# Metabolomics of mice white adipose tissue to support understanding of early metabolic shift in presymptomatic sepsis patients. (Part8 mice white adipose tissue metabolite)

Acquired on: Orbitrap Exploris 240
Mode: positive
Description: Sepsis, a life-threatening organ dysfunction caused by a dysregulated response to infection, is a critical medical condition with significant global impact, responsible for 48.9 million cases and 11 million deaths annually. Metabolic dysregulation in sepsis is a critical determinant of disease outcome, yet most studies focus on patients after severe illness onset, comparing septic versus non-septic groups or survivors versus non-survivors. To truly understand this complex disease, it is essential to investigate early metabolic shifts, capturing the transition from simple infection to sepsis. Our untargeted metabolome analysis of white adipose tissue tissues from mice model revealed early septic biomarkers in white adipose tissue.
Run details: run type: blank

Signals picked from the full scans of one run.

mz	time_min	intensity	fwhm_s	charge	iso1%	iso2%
159.982	0.07	6.6e4	13	-	-	-
100.932	0.07	4.1e4	29	-	-	-
104.963	0.08	2.9e5	23	-	-	-
278.889	0.08	8.4e4	12	-	-	-
191.972	0.10	2.9e5	60	-	-	-
401.865	0.13	3.7e4	18	-	-	-
485.811	0.14	7.7e4	58	1	22	-
403.860	0.15	9.8e4	18	1	24	-
415.845	0.16	5.8e4	22	-	-	-
98.980	0.18	1.0e5	34	-	-	-
79.956	0.19	4.3e5	34	-	-	-
173.029	0.19	2.7e5	21	-	-	-
96.982	0.19	2.2e5	31	-	-	-
81.954	0.19	1.9e5	34	-	-	-
97.966	0.19	1.1e5	38	-	-	-
161.010	0.19	6.3e4	32	-	-	-
99.964	0.19	4.4e4	34	-	-	-
160.013	0.20	6.5e4	30	-	-	-
157.018	0.21	9.3e4	29	-	-	-
446.852	0.22	4.2e4	28	-	-	-
450.846	0.22	3.8e4	32	-	-	-
417.840	0.24	1.6e5	27	1	20	13
258.901	0.25	9.3e4	41	-	-	-
158.017	0.28	8.2e4	31	-	-	-
430.823	0.32	8.5e4	35	-	-	-
677.335	0.34	6.9e4	23	1	27	-
398.805	0.34	5.2e4	52	-	-	-
257.917	0.34	3.7e4	43	-	-	-
400.800	0.39	2.1e5	52	-	-	-
429.824	0.39	1.4e5	35	-	-	-
448.846	0.39	3.9e4	28	-	-	-
418.811	0.43	1.1e5	54	1	17	-
399.804	0.44	3.9e4	53	-	-	-
463.827	0.51	6.1e4	49	-	-	-
137.970	0.52	8.0e4	80	-	-	-
154.982	0.52	4.7e4	51	-	-	-
295.891	0.53	5.1e4	54	-	-	-
172.992	0.57	1.8e5	51	-	-	-
462.825	0.58	3.2e5	51	-	-	-
461.830	0.58	5.3e4	49	-	-	-
464.825	0.58	5.2e4	51	-	-	-
488.822	0.58	3.7e4	47	-	-	-
460.830	0.60	8.4e4	48	-	-	-
467.801	0.61	6.9e4	58	-	-	-
505.830	0.61	4.6e4	48	-	-	-
480.836	0.66	1.2e5	52	-	-	-
118.966	0.74	1.6e5	54	-	-	-
463.808	0.74	7.4e4	45	-	-	-
482.836	0.74	7.1e4	47	-	-	-
464.722	0.74	5.2e4	56	-	-	-
470.812	0.75	6.3e4	55	-	-	-
363.790	0.77	6.3e4	54	-	-	-
265.889	0.77	4.8e4	80	-	-	-
73.969	0.82	2.5e5	56	-	-	-
336.803	0.82	4.5e4	34	-	-	-
262.878	0.83	4.0e4	60	-	-	-
484.828	0.86	1.2e5	56	-	-	-
203.223	0.93	3.5e5	4	1	11	-
129.139	0.93	4.2e4	4	-	-	-
481.725	0.93	3.6e4	33	-	-	-
90.971	0.94	1.1e5	72	-	-	-
318.792	0.95	6.2e4	47	-	-	-
381.800	0.96	5.0e4	51	-	-	-
160.181	0.96	4.2e4	6	-	-	-
446.853	1.00	4.5e4	7	-	-	-
116.986	1.01	2.8e5	4	-	-	-
73.969	1.01	2.3e5	3	-	-	-
250.939	1.01	1.1e5	3	-	-	-
134.996	1.01	9.2e4	3	-	-	-
166.986	1.01	6.5e4	4	-	-	-
120.981	1.01	6.3e4	3	-	-	-
88.953	1.01	6.3e4	3	-	-	-
636.736	1.01	5.0e4	3	-	-	-
376.820	1.01	4.8e4	4	-	-	-
394.831	1.01	4.4e4	6	-	-	-
265.903	1.01	3.9e4	3	-	-	-
143.002	1.01	3.7e4	4	-	-	-
232.928	1.02	3.7e5	3	-	-	-
230.890	1.02	1.9e5	4	-	-	-
214.918	1.02	1.6e5	3	-	-	-
266.911	1.02	1.2e5	4	-	-	-
378.858	1.02	1.0e5	3	-	-	-
490.806	1.02	1.0e5	3	-	-	-
247.916	1.02	8.6e4	4	-	-	-
506.778	1.02	8.0e4	4	-	-	-
120.957	1.02	6.6e4	3	-	-	-
360.848	1.02	5.6e4	3	-	-	-
265.927	1.02	4.2e4	4	-	-	-
246.905	1.02	4.1e4	4	-	-	-
189.073	1.09	4.4e4	3	-	-	-
314.850	1.09	3.9e4	3	-	-	-
107.974	1.10	4.9e4	38	-	-	-
144.997	1.11	4.3e4	62	-	-	-
271.871	1.12	4.7e4	4	-	-	-
253.860	1.12	3.8e4	4	-	-	-
431.818	1.15	4.9e4	8	-	-	-
73.969	1.16	2.4e5	10	-	-	-
484.828	1.16	1.3e5	9	1	16	10
90.948	1.16	7.7e4	47	-	-	-
322.879	1.16	5.5e4	64	1	21	-
462.825	1.17	3.0e5	9	1	18	17
482.836	1.17	7.7e4	8	1	17	-
470.811	1.17	6.1e4	7	-	-	-
175.988	1.17	5.8e4	20	-	-	-
481.818	1.17	5.7e4	16	-	-	-
485.811	1.17	5.7e4	8	-	-	-
463.809	1.19	9.5e4	8	-	-	-
460.830	1.19	7.2e4	16	-	-	-
81.954	1.19	6.7e4	13	-	-	-
461.830	1.19	4.9e4	7	-	-	-
445.798	1.19	4.2e4	9	-	-	-
294.884	1.20	3.8e4	18	-	-	-
76.076	1.21	2.7e5	4	-	-	-
106.086	1.22	3.6e5	4	-	-	-
140.143	1.22	3.2e5	3	-	-	-
135.081	1.22	2.9e5	3	-	-	-
107.086	1.22	1.1e5	3	-	-	-
152.086	1.22	8.6e4	2	-	-	-
88.069	1.22	5.2e4	3	-	-	-
89.076	1.22	4.1e4	3	-	-	-
253.017	1.24	9.5e4	4	-	-	-
505.831	1.26	1.3e5	5	1	22	24
306.895	1.26	5.0e4	4	-	-	-
90.091	1.27	8.5e4	5	-	-	-
150.112	1.29	2.7e5	4	-	-	-
104.107	1.29	9.3e4	5	-	-	-
72.937	1.29	7.0e4	53	-	-	-
318.792	1.29	5.6e4	14	-	-	-
363.790	1.29	5.1e4	14	1	22	-
168.065	1.29	3.7e4	77	-	-	-
96.982	1.30	8.1e4	13	-	-	-
481.725	1.31	3.7e4	15	-	-	-
164.128	1.32	1.9e5	4	-	-	-
381.800	1.32	4.5e4	14	-	-	-
336.803	1.32	3.8e4	14	-	-	-
418.811	1.34	6.2e4	15	-	-	-
97.966	1.34	4.5e4	14	-	-	-
98.980	1.34	4.1e4	13	-	-	-
136.953	1.35	7.0e4	20	-	-	-
164.948	1.35	5.5e4	45	-	-	-
181.951	1.35	4.7e4	15	-	-	-
73.969	1.37	4.2e5	5	-	-	-
115.963	1.37	1.1e5	306	-	-	-
158.962	1.39	1.1e5	8	-	-	-
85.028	1.40	3.1e5	3	-	-	-
68.130	1.40	3.0e5	3	-	-	-
66.116	1.40	2.6e5	3	-	-	-
119.959	1.40	2.1e5	87	-	-	-
66.115	1.40	2.0e5	3	-	-	-
68.129	1.40	1.9e5	3	-	-	-
193.151	1.40	1.8e5	3	-	-	-
87.044	1.40	1.2e5	5	-	-	-
281.899	1.40	9.8e4	172	-	-	-
83.086	1.40	9.0e4	6	-	-	-
203.086	1.41	3.0e5	6	-	-	-
118.943	1.41	1.9e5	44	-	-	-
159.946	1.41	1.1e5	6	-	-	-
75.969	1.41	1.1e5	6	-	-	-
72.961	1.41	9.5e4	10	-	-	-
203.081	1.42	1.5e5	7	-	-	-
257.247	1.43	1.3e5	301	-	-	-
182.102	1.44	1.4e5	3	-	-	-
165.076	1.44	1.2e5	3	-	-	-
313.310	1.45	1.6e5	319	-	-	-
123.055	1.45	1.1e5	3	-	-	-
74.953	1.45	4.9e4	10	-	-	-
73.969	1.46	3.2e5	23	-	-	-
252.144	1.46	1.1e5	4	-	-	-
131.118	1.46	8.8e4	155	-	-	-
168.066	1.46	5.8e4	31	-	-	-
187.058	1.48	4.7e4	5	-	-	-
81.954	1.49	6.7e4	154	-	-	-
138.055	1.51	2.6e5	3	-	-	-
113.060	1.51	1.5e5	30	-	-	-
136.953	1.51	5.6e4	23	-	-	-
98.980	1.52	3.9e4	29	-	-	-
79.956	1.54	1.5e5	170	-	-	-
96.982	1.54	7.8e4	153	-	-	-
462.825	1.55	4.6e5	4	1	16	16
252.144	1.55	3.1e5	4	-	-	-
177.956	1.55	2.3e5	17	-	-	-
134.961	1.55	1.8e5	28	-	-	-
480.836	1.55	1.8e5	5	1	13	66
484.828	1.55	1.7e5	35	1	18	15
463.809	1.55	1.4e5	4	-	-	-
114.066	1.55	1.3e5	12	-	-	-
112.051	1.55	1.2e5	4	-	-	-
400.800	1.55	1.1e5	99	-	-	-
460.829	1.55	1.1e5	11	-	-	-
165.076	1.55	1.0e5	6	-	-	-
252.897	1.55	1.0e5	33	-	-	-
481.818	1.55	8.6e4	4	-	-	-
181.951	1.55	8.1e4	5	-	-	-
164.948	1.55	7.6e4	34	-	-	-
381.800	1.55	6.5e4	154	-	-	-
119.070	1.55	6.4e4	3	-	-	-
445.798	1.55	5.6e4	4	-	-	-
166.107	1.55	4.7e4	4	-	-	-
281.876	1.55	4.2e4	9	-	-	-
479.853	1.55	3.7e4	9	-	-	-
